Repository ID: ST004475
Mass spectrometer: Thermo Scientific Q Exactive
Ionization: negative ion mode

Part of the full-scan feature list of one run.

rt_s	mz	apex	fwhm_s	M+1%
79	169.849	3.4e5	5	-
79	113.025	3.1e5	15	-
79	248.997	3.1e5	6	-
79	99.009	2.8e5	14	-
79	127.997	2.3e5	13	-
79	103.957	2.3e5	6	-
79	189.077	2.2e5	10	-
79	167.851	2.1e5	4	-
79	116.035	2.1e5	11	-
79	122.025	2.0e5	18	-
79	247.119	1.7e5	12	-
79	112.015	1.2e5	17	-
79	166.014	1.2e5	12	-
79	125.061	1.2e5	11	-
79	92.034	1.0e5	10	-
79	217.072	9.9e4	6	-
79	171.848	9.3e4	3	-
79	166.051	9.1e4	10	-
79	452.217	8.2e4	3	-
79	130.061	7.4e4	16	-
79	216.901	6.6e4	7	-
79	154.051	6.5e4	5	-
79	96.009	5.8e4	6	-
79	275.045	5.8e4	5	-
79	143.991	2.8e5	8	-
79	187.061	2.4e5	10	-
79	164.035	1.6e5	10	-
79	235.974	1.2e5	15	-
79	110.025	1.2e5	11	-
79	261.134	1.2e5	10	-
79	135.971	1.2e5	14	-
79	232.975	1.0e5	12	-
79	163.040	9.9e4	16	-
79	180.813	9.6e4	2	-
79	128.933	9.0e4	10	-
79	203.056	8.6e4	9	-
79	111.009	8.4e4	11	-
79	83.050	8.2e4	8	-
79	144.075	6.2e4	12	-
80	173.082	3.3e5	11	-
80	147.066	2.5e5	10	-
80	120.038	2.5e5	24	-
80	117.019	2.4e5	29	-
80	133.051	2.3e5	9	-
80	94.972	2.2e5	18	-
80	115.004	2.1e5	13	-
80	143.035	1.5e5	8	-
80	144.067	1.4e5	11	-
80	172.098	1.3e5	8	-
80	235.119	1.3e5	9	-
80	126.936	1.3e5	12	-
80	168.066	9.8e4	24	-
80	153.981	9.5e4	5	-
80	178.051	8.7e4	10	-
80	142.917	8.0e4	6	-
80	84.009	7.6e4	18	-
80	255.124	7.4e4	3	-
80	459.326	6.6e4	5	-
80	140.036	5.8e4	6	-
80	100.946	3.2e5	9	-
80	202.091	3.2e5	9	-
80	93.035	2.5e5	17	-
80	115.921	2.2e5	13	-
80	158.082	1.9e5	11	-
80	253.144	1.8e5	11	-
80	200.986	1.7e5	13	-
80	157.994	1.0e5	13	-
80	82.954	8.3e4	5	-
80	205.072	7.5e4	14	-
80	89.051	5.6e4	5	-
81	116.935	2.0e5	14	-
81	130.944	9.4e4	10	-
81	216.106	6.5e4	5	-
81	226.062	5.5e4	5	-
81	123.858	5.3e4	7	-
82	172.040	1.0e5	10	-
82	189.008	6.7e4	3	-
82	410.221	2.4e5	5	-
82	427.169	2.4e5	7	27
82	119.947	1.9e5	13	-
82	183.005	1.5e5	14	-
82	412.219	8.3e4	4	-
82	355.011	6.3e4	2	-
82	108.022	5.7e4	14	-
83	144.045	2.6e5	15	-
83	277.015	1.2e5	5	-
83	353.014	1.1e5	6	-
83	141.030	9.0e4	10	-
83	421.309	5.8e4	3	-
83	203.032	5.8e4	6	-
83	449.173	5.8e4	3	-
83	427.032	5.1e4	2	-
83	136.862	3.3e5	18	-
83	189.861	2.8e5	6	-
83	409.253	1.4e5	5	-
83	191.857	8.8e4	5	-
83	865.578	5.5e4	13	-
83	162.982	4.6e4	3	-
83	243.992	4.4e4	7	-
84	176.836	3.0e5	5	-
